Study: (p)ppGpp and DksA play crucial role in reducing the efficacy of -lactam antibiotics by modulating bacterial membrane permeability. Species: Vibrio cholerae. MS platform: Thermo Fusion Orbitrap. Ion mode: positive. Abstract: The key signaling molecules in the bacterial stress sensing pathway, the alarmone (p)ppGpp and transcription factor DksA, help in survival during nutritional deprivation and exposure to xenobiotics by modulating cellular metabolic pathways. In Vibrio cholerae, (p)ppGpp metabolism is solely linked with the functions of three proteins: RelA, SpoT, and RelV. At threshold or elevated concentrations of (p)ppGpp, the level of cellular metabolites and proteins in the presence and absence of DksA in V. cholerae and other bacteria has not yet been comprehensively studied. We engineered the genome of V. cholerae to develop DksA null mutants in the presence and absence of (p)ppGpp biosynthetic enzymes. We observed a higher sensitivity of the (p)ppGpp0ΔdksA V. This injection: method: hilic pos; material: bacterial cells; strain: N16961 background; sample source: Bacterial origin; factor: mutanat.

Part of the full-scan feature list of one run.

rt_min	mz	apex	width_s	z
21.07	330.949	5.5e3	28	-
21.10	795.325	7.0e3	16	-
21.10	192.175	6.7e3	73	-
21.10	153.139	5.8e3	20	-
21.10	180.159	5.6e3	11	-
21.10	248.186	5.2e3	32	-
21.13	155.154	1.0e4	20	-
21.13	438.631	5.9e3	57	-
21.19	388.731	5.7e3	82	-
21.25	367.705	5.8e3	64	-
21.25	207.159	5.4e3	20	-
21.28	629.490	7.1e3	119	-
21.28	766.309	6.7e3	69	-
21.28	99.117	5.3e3	39	-
21.31	570.458	6.2e3	82	-
21.31	184.181	6.0e3	35	-
21.34	719.396	7.9e3	92	-
21.34	198.160	7.7e3	60	-
21.34	273.167	5.3e3	30	-
21.37	480.281	6.3e3	46	-
21.37	416.215	5.5e3	30	-
21.39	192.138	1.9e4	35	-
21.39	117.139	5.6e3	46	-
21.42	425.663	7.0e3	131	-
21.42	304.300	5.9e3	37	-
21.45	314.799	7.1e3	138	-
21.45	108.081	5.8e3	66	-
21.45	627.492	5.8e3	67	-
21.45	403.697	5.5e3	28	-
21.48	712.346	6.0e3	71	-
21.48	157.134	5.6e3	9	-
21.48	606.465	5.4e3	117	-
21.51	659.440	6.3e3	115	-
21.51	538.163	6.2e3	30	-
21.51	658.509	5.6e3	12	-
21.54	178.123	4.1e4	57	1
21.57	721.393	6.5e3	108	-
21.60	436.254	6.6e3	122	-
21.60	400.641	6.5e3	82	-
21.63	372.319	6.1e3	57	-
21.63	230.810	5.6e3	20	-
21.63	524.544	5.2e3	18	-
21.66	390.729	6.4e3	112	-
21.66	351.330	5.7e3	34	-
21.69	217.107	6.8e3	30	-
21.69	698.369	5.8e3	12	-
21.69	800.779	5.4e3	18	-
21.72	770.304	6.0e3	43	-
21.75	403.111	5.9e3	128	-
21.78	235.190	6.0e3	34	-
21.81	184.144	4.5e4	128	-
21.81	101.107	9.7e3	108	-
21.81	557.554	5.4e3	57	-
21.84	178.134	1.4e4	30	-
21.84	184.181	5.3e3	16	-
21.84	316.796	5.3e3	34	-
21.87	101.096	5.8e3	57	-
21.87	706.354	5.4e3	32	-
21.90	394.347	5.3e3	16	-
21.93	143.118	7.0e4	114	1
21.93	240.866	6.0e3	119	-
21.93	567.536	5.7e3	99	-
21.99	525.281	5.2e3	21	-
22.02	185.148	6.1e3	30	-
22.05	226.159	6.0e3	62	-
22.05	752.333	5.9e3	32	-
22.05	407.692	5.5e3	27	-
22.07	915.337	6.3e3	25	-
22.07	680.397	6.0e3	46	-
22.07	99.117	5.3e3	9	-
22.10	86.060	5.6e3	30	-
22.13	306.300	5.3e3	18	-
22.13	799.743	5.2e3	41	-
22.16	136.105	6.5e3	30	-
22.16	436.634	5.4e3	99	-
22.19	128.143	1.9e4	34	-
22.19	139.075	5.3e3	16	-
22.22	330.949	5.8e3	32	-
22.22	844.635	5.5e3	12	-
22.22	813.720	5.5e3	50	-
22.22	131.082	5.3e3	37	-
22.25	512.564	6.1e3	67	-
22.25	819.363	5.3e3	23	-
22.25	557.554	5.2e3	14	-
22.28	978.125	5.3e3	27	-
22.31	273.167	6.2e3	23	-
22.34	262.180	6.3e3	16	-
22.34	834.649	6.2e3	46	-
22.34	712.345	6.2e3	32	-
22.37	976.128	7.8e3	28	-
22.37	946.248	6.3e3	69	-
22.43	912.378	6.1e3	43	-
22.43	438.379	5.8e3	27	-
22.46	101.096	7.1e3	27	-
22.46	941.293	6.7e3	39	-
22.46	217.107	5.9e3	25	-
22.46	894.407	5.8e3	34	-
22.46	269.211	5.7e3	48	-
22.46	844.635	5.6e3	12	-
22.52	624.436	5.6e3	27	-
22.58	930.275	6.0e3	28	-
22.61	524.543	5.4e3	16	-
22.64	403.111	6.1e3	30	-
22.67	583.510	5.6e3	41	-
22.70	867.486	5.7e3	11	-
22.70	870.519	5.4e3	21	-
22.75	966.217	7.6e3	69	-
22.75	267.172	5.2e3	32	-
22.84	909.345	5.3e3	66	-
